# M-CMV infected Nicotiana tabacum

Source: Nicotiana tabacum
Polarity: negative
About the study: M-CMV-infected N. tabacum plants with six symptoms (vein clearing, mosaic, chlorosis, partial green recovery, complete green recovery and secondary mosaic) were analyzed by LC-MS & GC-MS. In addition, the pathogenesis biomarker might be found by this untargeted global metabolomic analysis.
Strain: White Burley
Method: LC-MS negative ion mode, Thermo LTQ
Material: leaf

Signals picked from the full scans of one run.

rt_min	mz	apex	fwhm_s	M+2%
5.45	312.4	1.5e3	6	-
5.45	120.1	1.4e3	10	-
5.45	250.3	9.1e2	2	-
5.46	951.7	2.0e3	6	-
5.46	451.6	1.5e3	4	-
5.46	787.0	1.1e3	5	-
5.46	435.5	4.0e3	3	-
5.46	455.4	3.7e3	2	-
5.46	841.0	3.4e3	5	-
5.46	893.6	1.9e3	5	-
5.46	605.3	1.5e3	5	-
5.46	170.2	1.3e3	2	-
5.47	803.5	5.3e3	21	-
5.47	765.1	4.5e3	1	-
5.47	106.2	2.9e3	9	-
5.47	506.8	2.1e3	2	-
5.47	512.4	1.6e3	3	-
5.47	932.5	1.3e3	3	-
5.47	141.1	1.1e3	4	-
5.47	233.3	1.1e3	5	-
5.47	468.5	1.1e3	5	-
5.47	895.8	1.1e3	5	-
5.47	687.7	9.2e2	3	-
5.48	765.7	4.8e3	7	-
5.48	556.5	2.5e3	3	-
5.48	708.9	2.2e3	4	-
5.48	814.6	2.1e3	8	-
5.48	499.5	1.9e3	3	-
5.48	729.9	1.7e3	4	-
5.48	85.0	1.5e3	19	-
5.48	927.5	1.4e3	4	-
5.48	501.3	1.3e3	3	-
5.48	584.4	1.1e3	8	-
5.48	174.1	9.9e2	3	-
5.49	709.6	4.8e3	3	-
5.49	324.6	2.7e3	4	-
5.49	691.5	2.6e3	8	-
5.49	393.7	1.9e3	4	-
5.49	877.7	1.7e3	6	-
5.49	631.1	1.1e3	3	-
5.49	589.5	8.9e2	5	-
5.49	369.4	4.9e3	3	-
5.49	448.6	4.0e3	6	-
5.49	809.6	3.8e3	3	-
5.49	838.5	3.4e3	8	-
5.49	625.2	3.1e3	2	-
5.49	812.5	3.1e3	3	-
5.49	852.4	2.6e3	12	-
5.49	548.6	2.5e3	3	-
5.49	650.7	2.4e3	6	-
5.49	908.5	2.0e3	3	-
5.49	426.6	1.8e3	8	-
5.50	881.5	5.1e3	6	-
5.50	711.5	2.5e3	3	-
5.50	391.3	2.3e3	6	-
5.50	783.5	2.2e3	5	-
5.50	771.3	2.1e3	4	-
5.50	387.1	2.1e3	6	-
5.50	420.7	2.1e3	5	-
5.50	557.6	2.0e3	3	-
5.50	920.6	2.0e3	3	-
5.50	535.5	1.3e3	3	-
5.50	608.8	1.3e3	3	-
5.50	413.5	1.2e3	2	-
5.50	923.7	1.0e3	4	-
5.50	579.1	9.8e2	3	-
5.51	722.5	2.4e3	3	-
5.51	663.7	1.7e3	8	-
5.51	581.4	1.5e3	4	-
5.51	100.0	1.2e3	10	-
5.51	441.5	1.2e3	11	-
5.51	389.3	3.5e3	10	-
5.51	467.3	3.2e3	2	-
5.51	797.7	2.1e3	8	-
5.51	847.7	1.5e3	5	-
5.51	565.6	1.5e3	13	-
5.51	264.4	1.1e3	5	-
5.51	694.7	1.1e3	4	-
5.52	903.7	3.8e3	3	-
5.52	298.4	3.8e3	5	-
5.52	487.4	3.8e3	2	-
5.52	866.0	2.9e3	6	-
5.52	356.8	2.7e3	7	-
5.52	757.5	1.4e3	3	-
5.53	435.4	5.3e3	2	-
5.53	781.6	1.6e3	5	-
5.53	335.5	1.4e3	6	-
5.53	169.1	1.2e3	14	-
5.53	900.6	1.2e3	3	-
5.54	860.0	4.5e3	3	-
5.54	902.6	3.5e3	3	-
5.54	420.5	2.7e3	16	-
5.54	545.0	2.4e3	4	-
5.54	886.4	2.1e3	3	-
5.54	609.3	2.0e3	2	-
5.54	385.5	1.8e3	9	-
5.54	465.6	1.5e3	11	-
5.54	802.0	5.0e3	3	-
5.54	355.4	3.6e3	4	-
5.54	901.9	2.9e3	3	-
5.54	618.5	2.7e3	4	-
5.54	720.7	2.6e3	15	-
5.54	249.3	2.6e3	8	-
5.54	733.7	2.0e3	7	-
5.54	611.4	2.0e3	6	-
5.54	493.5	1.9e3	16	-
5.54	734.7	1.9e3	13	-
5.54	904.9	1.9e3	5	-
5.54	573.5	1.5e3	3	-
5.55	497.4	4.5e3	2	-
5.55	725.6	3.3e3	2	-
5.55	737.7	2.8e3	4	-
5.55	690.6	2.2e3	3	-
5.55	890.4	1.5e3	3	-
5.55	550.6	1.2e3	4	-
5.56	721.8	3.9e3	2	-
5.56	741.6	3.7e3	3	-
5.56	523.5	3.1e3	7	-
5.56	349.4	2.9e3	6	-
5.56	547.5	2.7e3	12	-
5.56	729.8	2.4e3	8	-
5.56	798.7	2.2e3	11	-
5.56	930.9	2.2e3	4	-
5.56	814.6	2.2e3	2	-
5.56	852.8	1.9e3	7	-
5.56	808.6	1.8e3	5	-
5.56	525.5	1.6e3	3	-
5.56	182.2	1.3e3	10	-
5.56	296.4	9.4e2	4	-
5.56	425.4	5.3e3	2	-
5.56	587.4	5.2e3	2	-
5.56	370.6	3.2e3	2	-
5.56	772.5	3.1e3	3	-
5.56	651.7	2.4e3	13	-
5.56	700.8	2.4e3	3	-
5.56	702.7	2.2e3	5	-
5.56	393.0	2.0e3	3	-
5.56	144.3	1.7e3	14	-
5.56	480.6	1.5e3	6	-
5.56	771.1	9.9e2	3	-
5.57	780.4	2.3e3	2	-
5.57	866.3	2.1e3	3	-
5.57	927.2	1.7e3	3	-
5.58	469.5	4.1e3	2	-
5.58	538.6	3.3e3	16	-
5.58	711.5	2.5e3	5	-
5.58	388.6	2.4e3	5	-
5.58	608.8	2.0e3	4	-
5.58	434.6	1.8e3	10	-
5.58	672.6	1.5e3	5	-
5.58	848.6	1.4e3	6	-
5.59	172.4	2.7e3	3	-
5.59	707.6	2.5e3	3	-
5.59	633.1	2.1e3	10	-
5.59	371.2	5.2e3	3	-
5.59	815.5	3.0e3	3	-
5.59	449.5	2.0e3	6	-
5.59	596.6	1.8e3	4	-
5.59	326.5	1.4e3	13	-
5.59	413.6	1.2e3	2	-
5.59	755.8	1.2e3	9	-
5.59	524.5	1.1e3	11	-
5.59	233.3	1.0e3	3	-
5.60	562.7	5.0e3	6	-
5.60	372.6	3.9e3	8	-
5.60	537.5	3.2e3	12	-
5.60	627.7	2.8e3	3	-
5.60	669.6	2.6e3	5	-
5.60	613.5	2.4e3	1	-
5.60	894.7	2.3e3	4	-
5.60	548.5	2.0e3	9	-
5.60	626.7	1.9e3	6	-
5.60	713.6	1.7e3	11	-
5.60	931.5	1.7e3	3	-
5.60	526.6	1.4e3	3	-
5.60	896.3	1.2e3	8	-
5.60	704.0	1.2e3	5	-
5.60	954.2	9.3e2	4	-
5.61	657.3	2.0e3	3	-
5.61	178.5	2.0e3	6	-
5.61	226.3	1.9e3	15	-
5.61	893.7	1.7e3	11	-
5.61	235.2	1.2e3	7	-
5.61	406.5	4.5e3	16	-
5.61	313.4	3.8e3	2	-
5.61	368.5	3.0e3	7	-
5.61	904.6	2.4e3	5	-
5.61	369.5	2.1e3	8	-
5.61	899.6	1.1e3	3	-
5.62	768.7	3.2e3	6	-
5.62	905.7	2.6e3	5	-
5.62	588.5	2.4e3	7	-
5.62	879.8	2.3e3	19	-
5.62	591.6	2.2e3	10	-
5.62	878.7	2.0e3	8	-
5.62	482.6	1.2e3	5	-
5.62	250.3	1.1e3	8	-
5.62	692.5	9.2e2	3	-
5.63	341.5	3.4e3	2	-
5.63	615.5	1.8e3	4	-
5.63	741.8	1.4e3	10	-
5.63	390.5	1.3e3	4	-
5.63	848.1	1.2e3	3	-
5.63	714.7	1.0e3	2	-
5.63	685.6	1.0e3	5	-
5.63	939.6	8.5e2	6	-
5.64	106.3	5.3e3	5	-
5.64	826.4	5.2e3	7	-
5.64	419.5	4.0e3	13	-
5.64	164.3	3.9e3	4	-
5.64	853.7	3.4e3	17	-
5.64	695.7	3.4e3	2	-
5.64	263.4	3.3e3	3	-
5.64	563.7	3.0e3	7	-
5.64	645.0	2.4e3	3	-
5.64	780.4	2.1e3	4	-
5.64	629.4	1.1e3	7	-
5.65	380.9	3.8e3	2	-
5.65	727.7	3.8e3	3	-
5.65	728.6	3.6e3	4	-
5.65	881.2	3.4e3	6	-
5.65	892.0	2.8e3	6	-
5.65	354.3	2.8e3	6	-
5.65	810.6	2.7e3	12	-
5.65	394.9	2.7e3	5	-
5.65	753.7	2.7e3	10	-
5.65	539.6	2.3e3	12	-
5.65	392.5	2.3e3	5	-
5.65	358.7	2.2e3	4	-
5.65	549.5	2.0e3	5	-
5.65	643.6	1.1e3	7	-
5.65	408.6	9.8e2	4	-
5.65	460.6	5.0e3	11	-
5.65	908.1	4.0e3	8	-
5.65	360.5	3.3e3	22	-
5.65	775.7	3.1e3	22	-
5.65	654.7	3.0e3	2	-
5.65	796.7	2.9e3	12	-
5.65	924.9	1.9e3	4	-
5.65	498.8	1.2e3	5	-
5.65	212.2	8.6e2	6	-
5.66	876.8	3.6e3	18	-
5.66	307.4	3.1e3	5	-
5.66	861.6	3.0e3	3	-
5.66	666.9	2.4e3	6	-
5.66	904.2	2.2e3	9	-
5.66	781.1	1.8e3	6	-
5.66	456.7	8.9e2	4	-
5.67	529.6	4.5e3	2	-
5.67	400.6	4.0e3	3	-
5.67	291.4	3.5e3	2	-
5.67	374.6	3.3e3	8	-
5.67	389.1	3.3e3	11	-
5.67	865.8	3.3e3	3	-
5.67	636.9	2.8e3	5	-
5.67	906.1	2.5e3	4	-
5.67	894.2	2.5e3	9	-
5.67	543.5	1.6e3	3	-
5.67	757.6	1.4e3	4	-
5.68	411.5	4.3e3	8	-
5.68	852.4	2.7e3	4	-
5.68	679.7	2.1e3	3	-
5.68	696.7	1.9e3	7	-
5.68	699.5	1.8e3	4	-
5.68	689.4	1.7e3	7	-
5.68	770.7	1.7e3	10	-
5.68	175.1	1.6e3	9	-
5.68	229.2	1.1e3	5	-
5.68	732.7	4.1e3	13	-
5.68	372.7	3.8e3	4	-
5.68	410.5	3.6e3	6	-
5.68	280.5	3.4e3	7	-
5.68	553.5	2.3e3	3	-
5.68	451.4	2.2e3	6	-
5.68	349.3	2.1e3	2	-
5.68	641.7	1.6e3	8	-
5.68	243.2	1.4e3	5	-
5.68	784.9	1.1e3	4	-
5.68	182.1	1.1e3	5	-
5.68	116.0	1.0e3	5	-
5.69	581.2	4.1e3	4	-
5.69	399.1	3.8e3	5	-
5.69	808.4	3.2e3	6	-
5.69	613.7	3.0e3	2	-
5.69	356.4	2.5e3	3	-
5.69	927.1	1.8e3	4	-
5.69	702.8	1.7e3	8	-
5.69	88.2	1.7e3	7	-
5.69	312.7	1.3e3	3	-
5.69	782.7	1.3e3	7	-
5.69	582.5	1.2e3	4	-
5.70	418.5	4.5e3	18	-
5.70	657.7	2.1e3	4	-
5.70	223.2	1.7e3	7	-
5.70	340.6	1.6e3	4	-
5.70	550.6	1.5e3	3	-
5.71	388.7	2.6e3	5	-
5.71	902.9	2.3e3	10	-
5.71	708.9	2.2e3	11	-
5.71	264.4	2.1e3	4	-
5.71	555.6	1.9e3	3	-
5.71	301.1	1.8e3	6	-
5.71	684.7	1.6e3	6	-
5.71	438.5	1.4e3	3	-
5.71	944.4	1.3e3	3	-
5.71	694.8	1.3e3	9	-
5.72	709.6	3.2e3	10	-
5.72	925.9	2.3e3	8	-
5.72	852.0	2.0e3	9	-
5.72	439.5	1.4e3	3	-
5.72	100.0	1.4e3	17	-
5.72	524.5	1.3e3	5	-
5.72	642.9	1.2e3	3	-
5.72	803.6	3.6e3	5	-
5.72	655.7	2.9e3	4	-
5.73	827.5	5.0e3	11	-
5.73	778.6	4.1e3	11	-
5.73	787.9	3.5e3	1	-
5.73	852.7	3.4e3	2	-
5.73	905.7	3.2e3	3	-
5.73	729.9	3.1e3	1	-
5.73	866.3	3.1e3	6	-
5.73	513.6	2.5e3	3	-
5.73	506.5	2.2e3	4	-
5.73	683.8	2.2e3	3	-
5.73	880.4	2.1e3	9	-
5.73	692.5	2.1e3	6	-
5.73	609.6	1.9e3	12	-
5.73	937.7	1.5e3	6	-
5.73	595.7	1.5e3	2	-
5.73	534.8	1.4e3	4	-
5.73	887.1	1.2e3	7	-
5.73	144.0	1.2e3	4	-
5.73	690.7	1.1e3	4	-
5.73	141.1	1.1e3	7	-
5.74	878.1	4.7e3	5	-
5.74	953.1	3.1e3	3	-
5.74	415.5	2.4e3	4	-
5.74	633.4	2.0e3	3	-
5.74	367.5	2.0e3	2	-
5.74	514.6	2.0e3	2	-
5.74	153.1	1.8e3	3	-
5.74	736.7	1.8e3	7	-
5.74	379.4	1.5e3	3	-
5.74	935.7	1.2e3	2	-
5.74	429.5	1.2e3	3	-
5.74	443.4	5.0e3	2	-
5.74	402.4	4.8e3	4	-
5.74	846.4	4.8e3	11	-
5.74	676.8	4.7e3	3	-
5.74	669.7	4.2e3	3	-
5.74	654.7	3.8e3	5	-
5.74	823.4	3.4e3	8	-
5.74	773.0	3.0e3	2	-
5.74	574.3	2.1e3	2	-
5.75	725.7	4.3e3	9	-
5.75	676.4	4.1e3	3	-
5.75	377.4	2.5e3	5	-
5.75	485.6	2.2e3	2	-
5.75	986.8	2.0e3	9	-
5.75	891.8	1.7e3	6	-
5.75	918.9	1.7e3	2	-
5.75	862.5	1.5e3	6	-
5.75	308.4	1.1e3	3	-
5.76	600.4	5.2e3	3	-
5.76	807.3	4.6e3	3	-
5.76	627.6	4.2e3	5	-
5.76	796.5	3.5e3	2	-
5.76	233.3	2.7e3	5	-
5.76	933.9	2.5e3	4	-
5.76	387.4	2.3e3	3	-
5.76	550.6	2.1e3	2	-
5.76	983.5	2.0e3	3	-
5.76	150.1	1.5e3	10	-
5.76	799.4	1.4e3	3	-
5.76	916.7	1.0e3	3	-
5.77	681.0	3.5e3	6	-
5.77	648.9	2.5e3	4	-
5.77	771.8	1.7e3	8	-
5.77	887.6	1.5e3	4	-
5.77	877.5	1.4e3	7	-
5.77	625.6	1.1e3	3	-
5.77	602.3	4.1e3	3	-
5.77	250.3	1.5e3	3	-
5.77	494.5	8.5e2	4	-
5.78	907.4	3.0e3	7	-
5.78	730.0	2.7e3	3	-
5.78	545.6	2.1e3	11	-
5.78	383.3	2.0e3	2	-
5.78	900.9	1.5e3	2	-
5.78	736.4	1.2e3	3	-
5.78	471.1	9.5e2	4	-
5.79	565.8	4.8e3	2	-
5.79	615.2	3.9e3	2	-
5.79	544.3	3.4e3	2	-
5.79	539.6	3.0e3	2	-
5.79	717.1	3.0e3	4	-
5.79	825.8	2.7e3	4	-
5.79	800.6	2.6e3	4	-
5.79	381.2	2.4e3	3	-
